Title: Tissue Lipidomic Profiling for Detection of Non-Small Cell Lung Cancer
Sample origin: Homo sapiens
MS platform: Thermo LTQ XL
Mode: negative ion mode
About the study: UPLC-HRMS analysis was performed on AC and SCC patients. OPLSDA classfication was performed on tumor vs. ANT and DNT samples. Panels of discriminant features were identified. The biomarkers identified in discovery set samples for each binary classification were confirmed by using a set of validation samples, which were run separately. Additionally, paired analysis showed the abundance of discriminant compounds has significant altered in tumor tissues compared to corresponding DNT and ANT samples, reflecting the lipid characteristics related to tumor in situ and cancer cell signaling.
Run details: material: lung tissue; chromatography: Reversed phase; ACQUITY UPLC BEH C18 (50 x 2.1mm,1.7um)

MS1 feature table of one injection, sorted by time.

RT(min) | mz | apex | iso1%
2.54 | 580.399 | 4.7e4 | -
2.54 | 1074.917 | 4.6e4 | -
2.56 | 700.909 | 5.4e4 | -
2.56 | 168.988 | 4.7e4 | -
2.58 | 561.380 | 3.8e5 | 36
2.60 | 858.551 | 4.7e4 | -
2.62 | 472.347 | 9.0e4 | -
2.64 | 582.415 | 2.2e5 | -
2.64 | 446.331 | 1.6e5 | -
2.64 | 581.366 | 1.3e5 | -
2.64 | 236.029 | 1.0e5 | -
2.64 | 257.842 | 1.0e5 | -
2.64 | 608.431 | 9.8e4 | 38
2.66 | 106.040 | 2.3e5 | -
2.66 | 666.436 | 1.2e5 | 35
2.66 | 154.040 | 1.2e5 | -
2.66 | 247.810 | 6.5e4 | -
2.70 | 580.363 | 3.8e5 | -
2.70 | 518.362 | 2.6e5 | 31
2.70 | 583.418 | 7.2e4 | -
2.72 | 232.988 | 1.1e5 | -
2.74 | 606.379 | 7.4e4 | -
2.74 | 112.980 | 7.1e4 | -
2.74 | 234.042 | 5.0e4 | -
2.76 | 115.029 | 5.4e4 | -
2.78 | 112.988 | 7.7e4 | -
2.78 | 139.050 | 5.1e4 | -
2.80 | 522.357 | 7.6e4 | -
2.82 | 634.446 | 2.1e5 | 44
2.82 | 248.029 | 7.7e4 | -
2.82 | 567.367 | 7.5e4 | -
2.84 | 494.362 | 1.4e5 | 42
2.86 | 116.024 | 4.8e5 | -
2.86 | 607.386 | 1.2e5 | 34
2.88 | 162.981 | 1.9e5 | -
2.88 | 104.024 | 1.3e5 | -
2.88 | 327.291 | 9.2e4 | -
2.88 | 219.041 | 7.0e4 | -
2.88 | 559.217 | 6.5e4 | -
2.88 | 144.991 | 5.2e4 | -
2.90 | 456.105 | 1.9e5 | -
2.90 | 544.378 | 1.6e5 | 33
2.90 | 636.376 | 5.5e4 | -
2.90 | 786.495 | 4.6e4 | -
2.92 | 1124.915 | 1.1e5 | -
2.92 | 142.050 | 6.0e4 | -
2.94 | 197.963 | 1.9e5 | -
2.94 | 117.020 | 1.0e5 | -
2.94 | 250.044 | 6.7e4 | -
2.94 | 169.040 | 4.7e4 | -
2.96 | 923.507 | 1.8e5 | 40
2.96 | 718.468 | 6.0e4 | -
3.00 | 144.027 | 6.3e4 | -
3.02 | 457.107 | 5.0e4 | -
3.04 | 130.040 | 4.3e5 | -
3.04 | 180.972 | 1.1e5 | -
3.04 | 725.426 | 8.9e4 | -
3.04 | 161.071 | 4.7e4 | -
3.08 | 443.248 | 3.0e5 | 33
3.08 | 165.040 | 2.0e5 | -
3.08 | 195.024 | 1.4e5 | -
3.08 | 729.179 | 1.3e5 | -
3.08 | 154.973 | 1.1e5 | -
3.08 | 152.977 | 1.1e5 | -
3.08 | 730.180 | 9.7e4 | 67
3.10 | 223.027 | 6.4e4 | -
3.12 | 739.457 | 1.7e5 | 51
3.12 | 242.943 | 8.8e4 | -
3.12 | 221.082 | 7.1e4 | -
3.14 | 839.488 | 2.5e5 | 52
3.14 | 427.307 | 1.4e5 | -
3.14 | 951.577 | 1.3e5 | 62
3.14 | 187.941 | 1.2e5 | -
3.14 | 495.316 | 1.2e5 | -
3.14 | 201.077 | 8.3e4 | -
3.14 | 814.526 | 7.7e4 | -
3.14 | 695.638 | 7.7e4 | -
3.14 | 805.524 | 7.3e4 | -
3.14 | 217.072 | 7.1e4 | -
3.14 | 171.055 | 7.1e4 | -
3.14 | 177.040 | 6.5e4 | -
3.14 | 187.037 | 6.4e4 | -
3.14 | 389.120 | 5.8e4 | -
3.15 | 339.200 | 5.4e5 | 18
3.15 | 961.606 | 5.0e5 | 64
3.15 | 531.174 | 4.0e5 | 20
3.15 | 195.855 | 2.6e5 | -
3.15 | 167.035 | 2.4e5 | -
3.15 | 978.597 | 2.1e5 | 50
3.15 | 369.121 | 2.1e5 | -
3.15 | 356.289 | 2.0e5 | -
3.15 | 231.931 | 2.0e5 | -
3.15 | 510.334 | 1.9e5 | -
3.15 | 379.322 | 1.7e5 | -
3.15 | 135.970 | 1.4e5 | -
3.15 | 380.086 | 1.2e5 | -
3.15 | 367.264 | 1.1e5 | -
3.15 | 170.071 | 1.1e5 | -
3.15 | 188.060 | 1.1e5 | -
3.15 | 460.347 | 1.0e5 | -
3.15 | 787.514 | 1.0e5 | -
3.15 | 531.370 | 9.9e4 | -
3.15 | 204.956 | 9.5e4 | -
3.15 | 337.206 | 9.2e4 | -
3.15 | 245.071 | 8.8e4 | -
3.15 | 297.153 | 8.4e4 | -
3.15 | 222.078 | 7.9e4 | -
3.15 | 355.953 | 7.8e4 | -
3.15 | 150.019 | 7.5e4 | -
3.15 | 176.961 | 7.5e4 | -
3.15 | 190.025 | 7.2e4 | -
3.15 | 262.074 | 7.2e4 | -
3.15 | 913.585 | 6.9e4 | -
3.15 | 234.078 | 6.4e4 | -
3.15 | 188.009 | 6.3e4 | -
3.15 | 501.163 | 6.1e4 | -
3.15 | 214.073 | 6.1e4 | -
3.15 | 381.232 | 5.8e4 | -
3.15 | 251.094 | 5.3e4 | -
3.15 | 140.034 | 4.9e4 | -
3.17 | 139.006 | 5.2e5 | -
3.17 | 461.145 | 4.1e5 | 28
3.17 | 235.063 | 3.3e5 | -
3.17 | 189.057 | 3.1e5 | -
3.17 | 441.339 | 2.9e5 | 33
3.17 | 458.145 | 2.9e5 | -
3.17 | 248.082 | 2.9e5 | -
3.17 | 465.340 | 2.7e5 | 31
3.17 | 242.176 | 2.7e5 | -
3.17 | 459.144 | 2.7e5 | -
3.17 | 383.190 | 2.5e5 | -
3.17 | 311.116 | 2.4e5 | -
3.17 | 383.317 | 2.4e5 | -
3.17 | 207.067 | 2.3e5 | -
3.17 | 455.146 | 2.2e5 | -
3.17 | 765.472 | 2.1e5 | 42
3.17 | 533.387 | 1.7e5 | 26
3.17 | 457.144 | 1.5e5 | -
3.17 | 479.320 | 1.4e5 | -
3.17 | 470.127 | 1.3e5 | -
3.17 | 310.132 | 1.2e5 | -
3.17 | 475.380 | 1.2e5 | -
3.17 | 573.453 | 1.1e5 | -
3.17 | 358.952 | 1.1e5 | -
3.17 | 271.074 | 1.1e5 | -
3.17 | 153.030 | 1.1e5 | -
3.17 | 449.364 | 1.0e5 | -
3.17 | 309.280 | 9.8e4 | -
3.17 | 689.431 | 9.5e4 | -
3.17 | 205.052 | 9.5e4 | -
3.17 | 353.201 | 9.4e4 | -
3.17 | 300.089 | 9.0e4 | -
3.17 | 339.111 | 8.7e4 | -
3.17 | 234.066 | 8.5e4 | -
3.17 | 238.073 | 8.4e4 | -
3.17 | 294.180 | 8.0e4 | -
3.17 | 201.847 | 7.6e4 | -
3.17 | 292.055 | 7.4e4 | -
3.17 | 210.067 | 6.9e4 | -
3.17 | 198.041 | 6.7e4 | -
3.17 | 308.040 | 6.6e4 | -
3.17 | 313.239 | 6.5e4 | -
3.17 | 247.062 | 6.2e4 | -
3.17 | 321.211 | 6.2e4 | -
3.17 | 233.047 | 6.1e4 | -
3.17 | 219.067 | 6.1e4 | -
3.17 | 378.919 | 6.0e4 | -
3.17 | 310.931 | 5.4e4 | -
3.17 | 307.067 | 5.4e4 | -
3.17 | 229.073 | 5.4e4 | -
3.19 | 340.130 | 5.1e5 | -
3.19 | 290.069 | 2.8e5 | -
3.19 | 624.426 | 2.6e5 | -
3.19 | 311.169 | 2.5e5 | 26
3.19 | 265.074 | 2.5e5 | -
3.19 | 460.146 | 1.8e5 | -
3.19 | 309.174 | 1.8e5 | -
3.19 | 593.479 | 1.6e5 | -
3.19 | 473.283 | 1.3e5 | -
3.19 | 575.469 | 1.2e5 | -
3.19 | 200.046 | 1.1e5 | -
3.19 | 521.421 | 1.1e5 | -
3.19 | 495.406 | 9.9e4 | -
3.19 | 317.050 | 8.8e4 | -
3.19 | 275.069 | 8.3e4 | -
3.19 | 425.364 | 8.2e4 | -
3.19 | 304.914 | 7.8e4 | -
3.19 | 264.077 | 7.7e4 | -
3.19 | 135.026 | 6.8e4 | -
3.19 | 323.116 | 6.8e4 | -
3.19 | 115.002 | 5.9e4 | -
3.19 | 197.082 | 5.7e4 | -
3.19 | 311.202 | 5.7e4 | -
3.19 | 202.025 | 5.4e4 | -
3.19 | 302.088 | 5.0e4 | -
3.19 | 148.003 | 4.9e4 | -
3.21 | 325.185 | 4.1e5 | 23
3.21 | 197.852 | 3.4e5 | -
3.21 | 163.025 | 3.3e5 | -
3.21 | 145.051 | 2.8e5 | -
